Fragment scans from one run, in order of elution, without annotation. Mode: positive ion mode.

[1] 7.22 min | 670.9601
strong (>30%): 670.9603
medium (5-30%): 117.0962
weak (<5%): 175.1389 186.1266 313.2040 667.7907

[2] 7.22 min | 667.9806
strong (>30%): 117.0954 175.1381
medium (5-30%): 215.1486 233.1743 331.2118 622.0267

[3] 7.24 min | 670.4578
strong (>30%): 670.4587
weak (<5%): 117.0965 175.1358 186.1293 233.1782 667.4620 667.7826

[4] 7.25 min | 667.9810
strong (>30%): 117.0956 175.1387 233.1784
medium (5-30%): 186.1264 313.2016 371.2448 621.4125 622.4478

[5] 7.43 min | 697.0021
strong (>30%): 117.0960 175.1380
medium (5-30%): 157.1094 176.1428 186.1248 233.1777 255.1608 291.2212 331.2073 679.4402 693.4646

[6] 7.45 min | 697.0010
strong (>30%): 117.0952 175.1376 233.1768 291.2219
medium (5-30%): 313.2045 389.2520

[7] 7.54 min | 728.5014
strong (>30%): 728.4995
medium (5-30%): 117.0971
weak (<5%): 175.1392 186.1247 233.1783

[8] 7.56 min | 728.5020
strong (>30%): 728.4996
medium (5-30%): 117.0964
weak (<5%): 175.1385 233.1765 313.1955 487.3242

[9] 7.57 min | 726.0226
strong (>30%): 117.0959 175.1366
medium (5-30%): 233.1798 313.2010 389.2614

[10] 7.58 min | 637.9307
strong (>30%): 87.0465 203.1316 284.8181 617.4108

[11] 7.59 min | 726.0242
strong (>30%): 117.0956 175.1366 233.1764
medium (5-30%): 81.0367 99.0858 157.1090 186.1277 215.1492 234.1802 313.2019 389.2472 563.3746

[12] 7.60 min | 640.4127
strong (>30%): 640.4100
medium (5-30%): 177.0954 284.8149 617.4199 637.4245
weak (<5%): 87.0515 637.1561

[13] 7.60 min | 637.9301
strong (>30%): 87.0502 635.1528 636.1516
medium (5-30%): 203.1313 617.4081 618.4034 634.1503

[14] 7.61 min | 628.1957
strong (>30%): 223.0673 285.0130 299.0645 355.0728 356.0732
medium (5-30%): 167.0600 224.0675 225.0467 281.0542 286.0134 297.0845 300.0653 357.0701 359.0309 360.0302 371.1053 372.1050 429.0901

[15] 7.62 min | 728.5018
strong (>30%): 728.4999
medium (5-30%): 117.0963
weak (<5%): 81.0355 157.1238 175.1396 186.1284 215.1554 233.1777 244.1656 291.2179 331.2100 389.2509 621.4219

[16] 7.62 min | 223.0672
strong (>30%): 191.0044 207.0351 209.0144
medium (5-30%): 73.0537 169.0402 210.0138 211.0119

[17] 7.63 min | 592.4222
strong (>30%): 239.0994 285.0106 299.0658 355.0723 356.0751
medium (5-30%): 73.0529 91.0633 149.0507 167.0592 286.0126 287.0129 301.0621 303.0233 344.9767 357.0719 400.9897 415.0349 418.9957

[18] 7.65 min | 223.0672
strong (>30%): 191.0041 207.0364 209.0160
medium (5-30%): 151.0301 169.0393 189.0287 192.9999 196.9764 198.9951 208.0394 210.0156 211.0141

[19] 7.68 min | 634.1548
strong (>30%): 225.0656 301.0676 356.0712 357.0695 358.0679 634.1493
medium (5-30%): 223.0692 224.0691 226.0658 286.0126 287.0084 288.0138 299.0647 300.0681 302.0609 355.0728 359.0710 373.0971

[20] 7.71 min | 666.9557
strong (>30%): 87.0498 646.4203
medium (5-30%): 203.1336 227.1292 261.1688 311.2957 497.2798

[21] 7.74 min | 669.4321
strong (>30%): 669.4318
medium (5-30%): 87.0484 646.4338 646.9307
weak (<5%): 81.0359 117.0940 175.1381 667.4456 667.7902

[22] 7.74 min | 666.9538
strong (>30%): 87.0491 117.0952 175.1378 622.0309 646.4335
medium (5-30%): 203.1330 495.2638 497.2887 663.4319 664.4547

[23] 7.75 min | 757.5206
strong (>30%): 757.5201
medium (5-30%): 117.0967 175.1363
weak (<5%): 118.1009 157.1065 186.1285 233.1758 291.2158 313.1995 487.3178

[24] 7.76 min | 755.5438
strong (>30%): 117.0957 175.1380
medium (5-30%): 186.1289 233.1770 234.1825 244.1668 291.2245 313.2014 389.2552 429.2874 752.5005 753.5023

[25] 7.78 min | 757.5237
strong (>30%): 757.5197
medium (5-30%): 117.0960
weak (<5%): 99.0859 157.1121 175.1388 176.1406 186.1295 215.1479 233.1776 234.1889 291.2210 313.2023 331.2109 447.3014 503.3197 505.3456 679.4604

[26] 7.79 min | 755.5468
strong (>30%): 117.0972 175.1373 186.1278 233.1781
medium (5-30%): 81.0355 99.0840 215.1478 291.2253 313.1999 621.4222

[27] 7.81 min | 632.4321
strong (>30%): 632.4318
medium (5-30%): 223.0688 224.0707 299.0656 300.0668 355.0749 356.0715 357.0702 360.0334
weak (<5%): 157.1265 225.0521 285.0120 287.0072 301.0623 362.0308 371.1014 372.1043

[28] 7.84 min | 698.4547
strong (>30%): 698.4540
medium (5-30%): 87.0491
weak (<5%): 203.1332 355.0704 359.0333 675.4464 675.9451 696.4629

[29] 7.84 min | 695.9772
strong (>30%): 87.0497
medium (5-30%): 99.0872 203.1363 261.1743 649.4211 675.4487 675.9501 694.4418

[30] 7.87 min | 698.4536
strong (>30%): 698.4536
medium (5-30%): 87.0488
weak (<5%): 341.1956 355.0690 675.4533 675.9630

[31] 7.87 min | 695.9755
strong (>30%): 87.0492 203.1293 675.4512 675.9474 693.4493

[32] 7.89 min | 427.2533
strong (>30%): 179.0045 180.9852 194.9997 197.0151 198.9954 213.0102 214.9891 229.0054 247.0145 265.0772 281.0720 427.2530
medium (5-30%): 164.9897 182.9999 196.9795 210.9943 217.0055 233.0010

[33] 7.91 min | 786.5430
strong (>30%): 786.5416
medium (5-30%): 117.0974 175.1361
weak (<5%): 81.0364 186.1291 233.1805 291.2226 429.2871 505.3377

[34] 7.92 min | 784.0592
strong (>30%): 117.0964 175.1371 186.1274 233.1778
medium (5-30%): 157.1069

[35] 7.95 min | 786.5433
strong (>30%): 786.5405
medium (5-30%): 117.0963 175.1365
weak (<5%): 157.1087 186.1281 215.1482 233.1813 244.1713 255.1609 291.2224 429.2761

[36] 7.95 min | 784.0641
strong (>30%): 117.0957 175.1356 186.1279 233.1782 291.2206
medium (5-30%): 99.0862 234.1830 244.1686 284.8131 313.2024 389.2455 698.4345

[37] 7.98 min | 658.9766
strong (>30%): 99.0857 136.0656 157.1268

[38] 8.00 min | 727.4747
strong (>30%): 727.4732
medium (5-30%): 87.0498
weak (<5%): 704.4792 704.9561 705.4631

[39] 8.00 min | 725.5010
strong (>30%): 87.0501 175.1352 203.1319 704.4887 704.9799

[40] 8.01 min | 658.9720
strong (>30%): 80.9527 157.1258

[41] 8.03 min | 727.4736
strong (>30%): 727.4722
medium (5-30%): 87.0495 203.1282 704.9706
weak (<5%): 704.4769

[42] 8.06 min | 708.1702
strong (>30%): 356.0742 357.0699 708.1693
medium (5-30%): 223.0661 224.0655 225.0624 287.0099 299.0657 300.0640 301.0627 355.0710 358.0699 359.0296 360.0319 361.0294 372.1030 431.0862 432.0904

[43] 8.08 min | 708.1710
strong (>30%): 356.0718 357.0692 358.0705 708.1719
medium (5-30%): 223.0669 224.0673 225.0640 286.0121 299.0636 300.0673 301.0619 355.0712 360.0293 361.0291 362.0236 373.1054 374.0982 431.0907

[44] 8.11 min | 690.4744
strong (>30%): 690.4742
medium (5-30%): 157.1248 190.9043 687.1368 687.4710 687.8090
weak (<5%): 206.1465 215.1654 686.7844 688.4838

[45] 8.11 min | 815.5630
strong (>30%): 815.5635
medium (5-30%): 117.0965 175.1392
weak (<5%): 186.1306 291.2168

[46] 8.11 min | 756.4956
strong (>30%): 756.4946
medium (5-30%): 87.0480
weak (<5%): 203.1367

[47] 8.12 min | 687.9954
strong (>30%): 157.1248 190.9063 355.0743 356.0757 359.0276 669.4617 685.4326

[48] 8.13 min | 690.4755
strong (>30%): 690.4732
medium (5-30%): 687.1353 687.4777 687.8149
weak (<5%): 99.0853 117.0924 157.1260 190.9091 411.2750 686.8048 688.1447 688.4514

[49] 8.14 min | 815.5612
strong (>30%): 815.5623
medium (5-30%): 117.0967 175.1356
weak (<5%): 157.1038 186.1293 215.1517 233.1819 313.2078 795.5479 813.1067

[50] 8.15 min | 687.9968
strong (>30%): 99.0853 157.1276 190.9087 223.0694 686.4608
medium (5-30%): 115.0809 158.1327 359.0318

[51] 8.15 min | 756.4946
strong (>30%): 756.4933
medium (5-30%): 87.0490 733.4930

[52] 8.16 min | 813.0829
strong (>30%): 117.0962 157.1087 175.1369 186.1272 233.1789
medium (5-30%): 81.0389 118.0988 176.1417 313.2017

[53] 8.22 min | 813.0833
strong (>30%): 115.0792 117.0958 175.1347 186.1271 199.1364 233.1783 273.1936

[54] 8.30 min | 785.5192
strong (>30%): 785.5171
medium (5-30%): 87.0483 284.8161

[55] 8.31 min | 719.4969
strong (>30%): 719.4922
medium (5-30%): 157.1267
weak (<5%): 551.3410 607.3923

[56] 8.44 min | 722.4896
strong (>30%): 495.2690 551.3322 607.3922 663.4520 685.4376
medium (5-30%): 439.2050 496.2772 552.3273 608.3997 664.4557 665.4600 686.4442 719.4922 719.9927 720.4931
weak (<5%): 607.3348 609.3997

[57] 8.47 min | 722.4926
strong (>30%): 495.2685 551.3277 607.3906 663.4551 685.4369
medium (5-30%): 439.2058 496.2656 552.3316 608.3973 664.4509 686.4379 719.4864
weak (<5%): 87.0494 609.3915 665.4572 719.9942

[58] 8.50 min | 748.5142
strong (>30%): 748.5144
medium (5-30%): 157.1268 551.3335 663.4490
weak (<5%): 206.1414 607.3914

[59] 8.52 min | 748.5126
strong (>30%): 748.5162
weak (<5%): 157.1273 495.2764 551.3328 607.3970

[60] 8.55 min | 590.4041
strong (>30%): 587.5522 590.4020
medium (5-30%): 588.5516
weak (<5%): 588.3974

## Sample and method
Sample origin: Staphylococcus aureus
Instrument: maXis
Preparation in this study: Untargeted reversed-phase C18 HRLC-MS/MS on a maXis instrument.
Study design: Untargeted metabolomics of Staphylococcus aureus grown in cation-adjusted Mueller-Hinton broth (CA-MHB) as part of an antimicrobial resistance metabolomics project.
Sample: method: RP-C18 untargeted HRLC-MS/MS, maXis; medium: CA-MHB
Title: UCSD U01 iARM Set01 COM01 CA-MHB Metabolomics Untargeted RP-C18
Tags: UCSD U01
